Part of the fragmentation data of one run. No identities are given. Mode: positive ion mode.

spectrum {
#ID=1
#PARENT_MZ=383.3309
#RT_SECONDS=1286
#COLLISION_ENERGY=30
Peak m/z  Height
53.4378  237
53.4492  244
84.2387  224
115.7695  226
174.5450  215
293.0194  263
383.3300  999
}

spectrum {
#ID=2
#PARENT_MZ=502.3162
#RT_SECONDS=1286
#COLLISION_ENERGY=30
Peak m/z  Height
60.9305  125
88.1118  999
92.9345  115
102.1278  150
}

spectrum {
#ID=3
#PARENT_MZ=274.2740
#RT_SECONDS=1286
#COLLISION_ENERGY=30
Peak m/z  Height
63.1807  181
65.8356  172
72.1640  174
72.7236  176
73.5336  181
94.1004  174
128.6919  176
274.2736  999
}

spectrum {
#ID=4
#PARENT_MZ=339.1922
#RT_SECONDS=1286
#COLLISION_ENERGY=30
Peak m/z  Height
53.2422  174
102.1273  999
247.5472  168
294.9219  207
312.5891  168
336.8234  184
}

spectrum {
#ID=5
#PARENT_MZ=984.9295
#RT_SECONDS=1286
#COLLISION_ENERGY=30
Peak m/z  Height
107.0858  642
641.5654  717
661.6106  999
670.5855  930
955.7975  776
}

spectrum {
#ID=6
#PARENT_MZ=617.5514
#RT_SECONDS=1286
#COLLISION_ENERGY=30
Peak m/z  Height
69.0699  201
81.0699  216
83.0855  378
95.0853  251
109.1010  208
121.1007  191
123.1173  212
135.1167  156
279.2661  122
434.2509  145
446.5184  106
483.9601  135
557.7292  129
617.5538  999
}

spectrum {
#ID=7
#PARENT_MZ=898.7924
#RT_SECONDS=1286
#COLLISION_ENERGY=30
Peak m/z  Height
266.0968  201
393.9092  198
613.5215  871
898.7814  999
}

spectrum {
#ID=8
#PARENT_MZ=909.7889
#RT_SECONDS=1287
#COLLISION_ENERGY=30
Peak m/z  Height
95.0855  526
97.1014  442
109.1009  279
123.1169  226
288.7844  180
565.5168  259
593.5448  324
594.5440  372
607.5569  342
608.5650  317
609.5765  443
620.5699  330
621.5717  510
622.5768  342
909.7941  999
}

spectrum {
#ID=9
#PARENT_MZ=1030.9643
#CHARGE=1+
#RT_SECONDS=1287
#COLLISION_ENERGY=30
Peak m/z  Height
311.1342  840
364.1823  830
947.0690  999
}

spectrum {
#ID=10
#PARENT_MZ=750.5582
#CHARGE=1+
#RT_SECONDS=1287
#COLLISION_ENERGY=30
Peak m/z  Height
88.1120  999
281.7583  42
725.8993  47
}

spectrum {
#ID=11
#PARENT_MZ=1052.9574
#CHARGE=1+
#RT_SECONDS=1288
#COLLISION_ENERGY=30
Peak m/z  Height
120.3876  801
281.8902  999
562.9599  863
}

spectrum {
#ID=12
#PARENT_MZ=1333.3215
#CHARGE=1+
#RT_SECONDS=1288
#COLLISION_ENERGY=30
Peak m/z  Height
147.1176  123
161.1326  105
179.1799  44
215.1812  57
243.2111  77
257.2271  66
259.2414  41
305.7197  42
369.3516  999
370.3544  131
}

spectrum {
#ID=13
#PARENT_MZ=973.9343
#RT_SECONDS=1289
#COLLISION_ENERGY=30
Peak m/z  Height
102.1274  999
263.1826  66
659.5893  78
687.6149  67
844.4161  71
}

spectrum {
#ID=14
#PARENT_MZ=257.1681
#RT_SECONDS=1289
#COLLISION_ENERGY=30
Peak m/z  Height
87.2266  92
88.0134  99
88.3750  101
257.1684  999
}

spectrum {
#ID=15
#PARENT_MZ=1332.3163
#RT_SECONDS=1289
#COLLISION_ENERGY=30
Peak m/z  Height
139.9923  329
219.6214  331
304.0896  307
369.3507  999
}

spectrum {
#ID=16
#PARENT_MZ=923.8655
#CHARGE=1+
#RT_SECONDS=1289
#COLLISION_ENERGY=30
Peak m/z  Height
109.1014  589
315.7598  588
347.2791  570
605.5530  864
627.5284  999
}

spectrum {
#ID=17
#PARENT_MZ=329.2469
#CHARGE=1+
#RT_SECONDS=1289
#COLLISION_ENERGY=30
Peak m/z  Height
57.7506  141
88.1122  337
102.1276  999
108.0219  141
}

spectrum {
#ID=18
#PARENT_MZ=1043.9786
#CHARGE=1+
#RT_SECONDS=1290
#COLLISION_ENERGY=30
Peak m/z  Height
171.3405  999
230.9842  886
936.0750  985
}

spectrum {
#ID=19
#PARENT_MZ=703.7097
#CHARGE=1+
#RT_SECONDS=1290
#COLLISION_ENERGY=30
Peak m/z  Height
89.0595  999
95.1224  425
98.8747  392
133.0860  884
605.9012  408
}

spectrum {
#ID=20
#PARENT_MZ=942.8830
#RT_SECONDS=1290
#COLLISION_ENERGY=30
Peak m/z  Height
107.4163  717
109.6222  883
388.2329  766
629.5561  999
}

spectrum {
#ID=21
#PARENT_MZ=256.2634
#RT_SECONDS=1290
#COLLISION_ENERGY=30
Peak m/z  Height
137.1723  87
179.8648  80
194.0091  136
214.0151  95
256.2632  999
}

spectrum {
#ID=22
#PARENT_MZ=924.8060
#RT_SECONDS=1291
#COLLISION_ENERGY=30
Peak m/z  Height
139.9873  87
173.0869  81
397.4910  97
597.3655  89
797.6224  91
924.8112  999
}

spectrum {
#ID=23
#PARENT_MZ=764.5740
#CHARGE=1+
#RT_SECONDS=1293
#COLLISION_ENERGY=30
Peak m/z  Height
80.1780  22
102.1275  999
191.6148  21
727.3929  28
}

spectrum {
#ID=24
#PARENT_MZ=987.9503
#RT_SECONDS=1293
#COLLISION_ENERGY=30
Peak m/z  Height
104.9256  818
108.9209  777
184.0520  999
489.1330  912
}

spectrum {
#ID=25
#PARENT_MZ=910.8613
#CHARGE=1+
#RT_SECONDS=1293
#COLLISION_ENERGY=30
Peak m/z  Height
95.0855  708
214.2747  519
261.2057  531
580.1758  678
607.5589  865
608.5652  999
725.0345  719
}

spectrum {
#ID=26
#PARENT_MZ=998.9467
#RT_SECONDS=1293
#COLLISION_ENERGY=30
Peak m/z  Height
109.1014  999
122.8990  503
127.0244  430
314.7399  529
642.8728  426
677.6329  540
685.6132  847
699.6309  603
913.9580  499
}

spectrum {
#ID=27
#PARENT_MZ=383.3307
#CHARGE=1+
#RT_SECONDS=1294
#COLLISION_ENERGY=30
Peak m/z  Height
88.1125  180
205.8425  142
238.9501  153
247.2423  164
383.3317  999
}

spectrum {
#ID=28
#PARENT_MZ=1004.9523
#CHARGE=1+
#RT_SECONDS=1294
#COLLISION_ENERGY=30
Peak m/z  Height
153.9359  951
480.6773  999
571.5754  967
864.6609  986
}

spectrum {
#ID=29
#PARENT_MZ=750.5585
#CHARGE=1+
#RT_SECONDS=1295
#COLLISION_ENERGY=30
Peak m/z  Height
88.1119  999
216.1892  26
299.9429  27
360.3180  26
414.4267  32
512.3327  29
}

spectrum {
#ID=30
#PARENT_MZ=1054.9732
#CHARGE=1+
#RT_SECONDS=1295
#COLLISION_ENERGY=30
Peak m/z  Height
131.1016  909
213.8079  911
239.7602  999
844.3319  932
}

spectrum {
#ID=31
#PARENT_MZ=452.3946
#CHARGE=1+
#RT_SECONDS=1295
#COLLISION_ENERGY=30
Peak m/z  Height
50.8964  363
88.1120  661
89.0598  999
133.0862  760
184.0698  336
195.1230  344
239.1497  977
287.2996  327
385.3677  377
}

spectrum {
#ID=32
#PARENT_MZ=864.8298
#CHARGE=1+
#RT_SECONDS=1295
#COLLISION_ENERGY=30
Peak m/z  Height
95.0853  929
265.0872  382
380.2551  341
390.0302  337
566.5554  999
577.5223  592
578.5264  834
579.5374  403
592.5435  555
625.3936  377
}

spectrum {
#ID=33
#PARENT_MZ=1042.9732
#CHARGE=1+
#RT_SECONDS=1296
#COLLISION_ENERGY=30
Peak m/z  Height
280.6206  873
788.6657  999
}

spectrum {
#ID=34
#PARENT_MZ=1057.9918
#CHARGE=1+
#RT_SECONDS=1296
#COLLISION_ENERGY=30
Peak m/z  Height
199.3003  970
205.9802  999
606.6191  959
}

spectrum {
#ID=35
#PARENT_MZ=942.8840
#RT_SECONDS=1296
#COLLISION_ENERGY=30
Peak m/z  Height
99.9322  851
182.3037  999
}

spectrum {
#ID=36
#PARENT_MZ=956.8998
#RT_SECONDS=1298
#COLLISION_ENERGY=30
Peak m/z  Height
274.2812  786
285.6942  967
520.3198  999
847.4020  817
}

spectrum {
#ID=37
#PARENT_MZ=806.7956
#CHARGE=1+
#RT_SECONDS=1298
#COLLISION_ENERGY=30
Peak m/z  Height
184.0739  429
222.8754  193
262.9987  185
311.2927  362
355.4352  176
806.8000  999
}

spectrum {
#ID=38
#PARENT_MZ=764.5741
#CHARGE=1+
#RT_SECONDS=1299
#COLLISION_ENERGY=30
Peak m/z  Height
102.1275  999
105.9208  22
}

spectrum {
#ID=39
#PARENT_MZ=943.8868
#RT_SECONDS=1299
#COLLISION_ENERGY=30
Peak m/z  Height
109.1015  280
111.1166  380
451.8248  256
617.5728  367
630.5932  311
631.5657  999
661.6194  285
}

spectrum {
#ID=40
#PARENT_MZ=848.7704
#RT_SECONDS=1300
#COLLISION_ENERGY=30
Peak m/z  Height
95.0852  525
186.1125  363
193.1140  379
528.4118  468
549.4931  538
563.5043  999
589.5129  597
600.3027  348
740.2027  379
}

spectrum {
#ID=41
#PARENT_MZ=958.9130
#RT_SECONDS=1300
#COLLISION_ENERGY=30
Peak m/z  Height
102.1281  206
109.1008  259
121.1015  200
123.1173  183
404.1105  154
601.5248  266
615.5439  255
617.5546  192
631.5696  273
645.5788  999
659.6005  408
661.6114  271
}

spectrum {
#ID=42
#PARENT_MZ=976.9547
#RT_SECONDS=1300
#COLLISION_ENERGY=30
Peak m/z  Height
102.1278  999
298.8993  228
326.3868  269
618.5513  318
677.6328  377
}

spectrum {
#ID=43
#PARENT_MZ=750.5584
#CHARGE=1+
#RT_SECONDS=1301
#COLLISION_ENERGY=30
Peak m/z  Height
88.1120  999
101.2635  24
125.5190  29
372.6682  31
397.6190  25
}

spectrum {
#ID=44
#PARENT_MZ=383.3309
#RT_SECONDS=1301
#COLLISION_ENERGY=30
Peak m/z  Height
88.1119  225
109.1000  136
247.2441  224
282.1345  171
329.0583  170
343.8463  173
383.3293  999
}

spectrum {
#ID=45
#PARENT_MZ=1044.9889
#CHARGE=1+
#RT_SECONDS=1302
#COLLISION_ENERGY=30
Peak m/z  Height
148.3230  923
170.8731  929
537.4907  999
}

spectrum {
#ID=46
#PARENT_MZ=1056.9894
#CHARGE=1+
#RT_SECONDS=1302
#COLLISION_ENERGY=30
Peak m/z  Height
127.2537  820
341.0238  859
537.8632  999
}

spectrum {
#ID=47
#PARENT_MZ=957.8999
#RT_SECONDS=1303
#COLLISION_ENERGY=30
Peak m/z  Height
104.5779  810
124.8295  925
445.8937  999
446.3488  894
}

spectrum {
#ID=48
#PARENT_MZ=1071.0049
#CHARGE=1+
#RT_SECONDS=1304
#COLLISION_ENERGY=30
Peak m/z  Height
181.0092  917
191.9686  999
231.0170  848
}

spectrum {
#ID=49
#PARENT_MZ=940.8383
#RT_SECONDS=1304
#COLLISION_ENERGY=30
Peak m/z  Height
191.0750  105
263.8201  98
289.1446  92
940.8336  999
}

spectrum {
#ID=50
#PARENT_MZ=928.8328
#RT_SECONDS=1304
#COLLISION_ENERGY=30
Peak m/z  Height
109.1013  840
197.9683  691
271.9129  670
352.0004  656
447.4392  619
615.5394  999
928.8416  959
}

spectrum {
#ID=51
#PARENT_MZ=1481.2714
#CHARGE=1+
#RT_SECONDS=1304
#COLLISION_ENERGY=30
Peak m/z  Height
235.8193  256
319.7829  302
575.4991  431
589.5199  999
594.4426  302
792.6202  301
819.2650  356
1182.0088  462
1196.0065  502
}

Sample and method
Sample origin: Caenorhabditis elegans
Acquired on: Thermo Orbitrap ID-X Tribrid
This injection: medium: NGM plates with OP50, 51 mM NaCl; material: whole worms (day 1 adults); time: day 1 adult; method: positive mode lipidomics, C18; genotype: wild type; chromatography: Reversed phase; Thermo Accucore Vanquish C18+ UHPLC (100 x 2.1mm, 1.5um)
Dataset: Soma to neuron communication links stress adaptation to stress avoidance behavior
